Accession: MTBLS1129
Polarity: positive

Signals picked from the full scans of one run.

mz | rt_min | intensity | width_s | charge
624.473 | 2.69 | 1.2e4 | 2 | -
728.548 | 2.69 | 9.7e3 | 3 | -
377.146 | 2.69 | 8.6e3 | 2 | -
624.616 | 2.69 | 7.9e3 | 3 | -
399.126 | 2.69 | 4.3e3 | 2 | -
336.191 | 2.69 | 4.1e3 | 3 | -
274.965 | 2.69 | 4.0e3 | 17 | -
215.125 | 2.69 | 1.3e4 | 4 | -
450.501 | 2.69 | 3.8e3 | 3 | -
450.250 | 2.69 | 3.7e3 | 2 | 2
387.155 | 2.69 | 3.7e3 | 2 | -
543.616 | 2.69 | 3.6e3 | 3 | 3
617.361 | 2.70 | 1.4e4 | 2 | 1
147.091 | 2.70 | 1.3e4 | 4 | 1
665.147 | 2.70 | 4.3e3 | 3 | -
554.291 | 2.70 | 3.8e3 | 3 | 3
328.158 | 2.70 | 3.7e3 | 2 | 2
830.198 | 2.70 | 4.5e3 | 3 | -
664.947 | 2.70 | 4.0e3 | 3 | -
758.973 | 2.71 | 2.8e4 | 3 | 1
758.774 | 2.71 | 2.3e4 | 3 | 1
777.633 | 2.71 | 2.1e4 | 2 | 2
759.373 | 2.71 | 1.5e4 | 3 | -
948.212 | 2.71 | 1.3e4 | 2 | 2
758.571 | 2.71 | 9.4e3 | 2 | -
759.577 | 2.71 | 8.0e3 | 3 | -
787.371 | 2.71 | 6.2e3 | 2 | 2
830.398 | 2.71 | 6.0e3 | 3 | -
830.595 | 2.71 | 5.3e3 | 3 | -
957.950 | 2.71 | 4.2e3 | 2 | -
793.184 | 2.71 | 3.8e3 | 3 | -
787.119 | 2.71 | 3.6e3 | 3 | 2
830.800 | 2.71 | 3.5e3 | 3 | -
759.170 | 2.71 | 2.4e4 | 3 | -
948.462 | 2.71 | 1.7e4 | 3 | 1
948.962 | 2.71 | 9.3e3 | 3 | -
947.965 | 2.71 | 5.6e3 | 2 | -
766.559 | 2.71 | 5.5e3 | 2 | -
793.381 | 2.71 | 4.7e3 | 3 | -
766.359 | 2.71 | 4.7e3 | 3 | 1
330.205 | 2.71 | 4.4e3 | 3 | -
793.580 | 2.71 | 3.6e3 | 3 | -
461.264 | 2.72 | 5.3e3 | 2 | -
346.196 | 2.72 | 4.9e3 | 3 | -
461.015 | 2.72 | 4.9e3 | 3 | 2
766.760 | 2.72 | 4.5e3 | 3 | -
486.584 | 2.72 | 4.3e3 | 2 | -
583.698 | 2.72 | 3.9e3 | 3 | -
583.898 | 2.73 | 3.5e3 | 2 | -
736.164 | 2.73 | 2.8e4 | 2 | 1
735.964 | 2.73 | 2.5e4 | 2 | -
736.364 | 2.73 | 2.0e4 | 3 | -
919.952 | 2.73 | 1.6e4 | 3 | 1
919.701 | 2.73 | 1.4e4 | 2 | 2
736.565 | 2.73 | 1.2e4 | 3 | -
735.763 | 2.73 | 1.0e4 | 2 | 1
920.451 | 2.73 | 7.9e3 | 3 | -
919.453 | 2.73 | 6.4e3 | 2 | -
743.757 | 2.73 | 5.2e3 | 2 | -
743.553 | 2.73 | 4.6e3 | 3 | -
929.436 | 2.73 | 4.1e3 | 3 | -
743.955 | 2.73 | 4.0e3 | 3 | -
929.189 | 2.73 | 3.9e3 | 2 | 2
511.757 | 2.73 | 3.7e3 | 3 | -
622.802 | 2.74 | 4.1e3 | 3 | 2
478.486 | 2.74 | 5.4e3 | 3 | 2
722.157 | 2.74 | 3.4e3 | 2 | -
478.236 | 2.75 | 6.6e3 | 2 | 2
721.958 | 2.75 | 4.4e3 | 3 | -
721.753 | 2.75 | 4.1e3 | 3 | -
413.879 | 2.75 | 3.4e3 | 1 | 3
432.279 | 2.75 | 2.1e4 | 2 | 1
437.234 | 2.75 | 1.4e4 | 2 | -
538.784 | 2.75 | 7.2e3 | 2 | 2
538.533 | 2.75 | 5.4e3 | 3 | 2
415.253 | 2.75 | 5.1e3 | 3 | -
300.199 | 2.76 | 1.4e4 | 3 | 2
360.237 | 2.76 | 3.6e3 | 3 | -
343.128 | 2.77 | 1.6e4 | 3 | 1
397.225 | 2.78 | 6.8e3 | 2 | 2
271.913 | 2.78 | 3.5e3 | 4 | -
248.223 | 2.79 | 1.2e4 | 2 | 1
441.788 | 2.79 | 5.1e3 | 3 | 2
583.312 | 2.79 | 5.0e3 | 2 | 3
443.427 | 2.79 | 4.3e3 | 1 | -
443.826 | 2.79 | 3.5e3 | 2 | -
257.975 | 2.79 | 9.8e3 | 17 | -
443.626 | 2.79 | 4.7e3 | 2 | -
282.907 | 2.80 | 3.8e3 | 14 | -
555.363 | 2.80 | 5.0e3 | 2 | 1
282.903 | 2.80 | 3.9e3 | 6 | -
640.137 | 2.81 | 8.7e3 | 2 | -
640.339 | 2.81 | 7.7e3 | 3 | -
640.540 | 2.81 | 5.2e3 | 3 | -
639.939 | 2.81 | 4.8e3 | 3 | -
533.620 | 2.81 | 4.4e3 | 3 | 3
118.122 | 2.82 | 7.0e3 | 56 | -
578.305 | 2.82 | 5.5e3 | 3 | 3
481.263 | 2.83 | 8.3e3 | 3 | 1
476.305 | 2.84 | 1.7e4 | 2 | 1
565.604 | 2.87 | 9.8e3 | 2 | 3
594.614 | 2.87 | 4.4e3 | 3 | 3
469.750 | 2.87 | 8.7e3 | 2 | -
469.500 | 2.87 | 7.6e3 | 2 | 2
625.665 | 2.87 | 4.2e3 | 3 | 3
393.451 | 2.88 | 8.5e3 | 3 | -
393.200 | 2.88 | 8.4e3 | 3 | 2
524.271 | 2.88 | 4.7e3 | 3 | -
520.800 | 2.89 | 5.3e3 | 3 | 2
524.265 | 2.89 | 4.9e3 | 2 | -
257.979 | 2.89 | 8.6e3 | 8 | -
525.285 | 2.91 | 5.8e3 | 2 | 1
520.332 | 2.91 | 1.2e4 | 2 | -
572.812 | 2.93 | 8.2e3 | 2 | 2
394.862 | 2.93 | 4.0e3 | 3 | 3
257.975 | 2.94 | 8.8e3 | 38 | -
634.073 | 2.94 | 7.0e3 | 3 | 2
633.820 | 2.94 | 4.9e3 | 3 | 2
255.945 | 2.96 | 2.3e4 | 61 | -
564.358 | 2.97 | 9.7e3 | 2 | 1
569.311 | 2.97 | 3.6e3 | 2 | -
274.965 | 2.98 | 3.7e3 | 38 | -
666.346 | 3.00 | 1.1e4 | 3 | -
666.746 | 3.00 | 7.9e3 | 3 | -
666.145 | 3.00 | 6.2e3 | 3 | 1
555.627 | 3.00 | 6.0e3 | 3 | -
612.330 | 3.00 | 5.5e3 | 3 | -
459.483 | 3.00 | 4.6e3 | 3 | -
666.947 | 3.00 | 4.5e3 | 3 | -
459.230 | 3.00 | 4.2e3 | 3 | 2
832.928 | 3.00 | 3.4e3 | 3 | -
666.547 | 3.00 | 1.1e4 | 3 | -
183.185 | 3.00 | 1.0e4 | 3 | 1
555.456 | 3.00 | 5.3e3 | 3 | 3
459.478 | 3.00 | 4.4e3 | 3 | 2
265.223 | 3.01 | 8.5e3 | 2 | 2
176.553 | 3.01 | 3.5e3 | 128 | -
88.953 | 3.02 | 2.3e4 | 2 | -
318.878 | 3.02 | 1.2e4 | 1 | -
88.023 | 3.02 | 7.8e3 | 1 | -
280.098 | 3.02 | 7.6e3 | 1 | -
151.035 | 3.02 | 7.5e3 | 86 | -
100.112 | 3.02 | 4.8e3 | 2 | -
282.903 | 3.02 | 4.1e3 | 4 | 1
266.214 | 3.02 | 3.5e3 | 2 | -
608.384 | 3.03 | 7.0e3 | 3 | -
526.553 | 3.05 | 3.9e3 | 2 | 2
695.823 | 3.06 | 4.0e3 | 2 | 2
360.214 | 3.06 | 4.0e3 | 2 | -
587.791 | 3.06 | 3.6e3 | 3 | 2
927.088 | 3.06 | 3.4e3 | 3 | 3
255.942 | 3.06 | 2.1e4 | 4 | -
696.070 | 3.06 | 4.4e3 | 2 | -
271.913 | 3.09 | 3.4e3 | 5 | -
556.989 | 3.09 | 5.6e3 | 2 | 3
652.413 | 3.09 | 4.4e3 | 2 | 1
336.166 | 3.09 | 3.8e3 | 2 | 1
627.327 | 3.09 | 3.5e3 | 3 | 3
505.593 | 3.11 | 3.5e3 | 2 | 3
243.206 | 3.12 | 2.8e4 | 3 | 1
674.685 | 3.12 | 3.9e3 | 3 | 3
470.761 | 3.13 | 2.7e4 | 2 | 2
506.519 | 3.13 | 8.1e3 | 2 | -
506.267 | 3.13 | 7.7e3 | 2 | 2
471.761 | 3.13 | 3.8e3 | 2 | -
273.166 | 3.14 | 1.8e4 | 4 | 1
696.437 | 3.14 | 3.4e3 | 2 | -
229.139 | 3.15 | 1.1e4 | 7 | -
713.423 | 3.15 | 3.6e3 | 3 | -
239.088 | 3.15 | 2.9e4 | 3 | 1
713.685 | 3.15 | 4.6e3 | 3 | 3
260.185 | 3.16 | 8.8e3 | 3 | -
217.107 | 3.16 | 7.1e3 | 3 | -
182.433 | 3.17 | 5.3e3 | 1 | -
204.104 | 3.17 | 4.9e3 | 3 | -
255.945 | 3.19 | 2.1e4 | 10 | -
156.040 | 3.20 | 5.0e3 | 121 | -
282.907 | 3.20 | 4.2e3 | 3 | -
286.227 | 3.21 | 1.8e4 | 2 | 2
271.114 | 3.21 | 5.3e3 | 3 | -
430.242 | 3.22 | 3.0e4 | 2 | 1
255.942 | 3.22 | 2.1e4 | 2 | -
199.188 | 3.25 | 4.0e3 | 59 | -
339.047 | 3.26 | 6.2e3 | 3 | 1
450.039 | 3.26 | 3.5e3 | 3 | -
255.942 | 3.27 | 2.0e4 | 8 | -
622.343 | 3.27 | 3.6e3 | 2 | -
259.199 | 3.27 | 1.1e4 | 3 | -
406.050 | 3.28 | 4.5e3 | 3 | 1
553.781 | 3.28 | 1.1e4 | 3 | 2
553.530 | 3.28 | 9.5e3 | 3 | 2
737.703 | 3.28 | 5.3e3 | 3 | 3
203.063 | 3.29 | 8.7e3 | 4 | -
215.092 | 3.29 | 4.4e3 | 47 | -
282.903 | 3.30 | 4.2e3 | 14 | -
315.076 | 3.30 | 3.5e3 | 3 | -
299.110 | 3.31 | 1.7e4 | 3 | 1
819.349 | 3.32 | 7.7e3 | 4 | -
732.586 | 3.32 | 4.0e3 | 3 | 2
732.838 | 3.32 | 3.4e3 | 3 | -
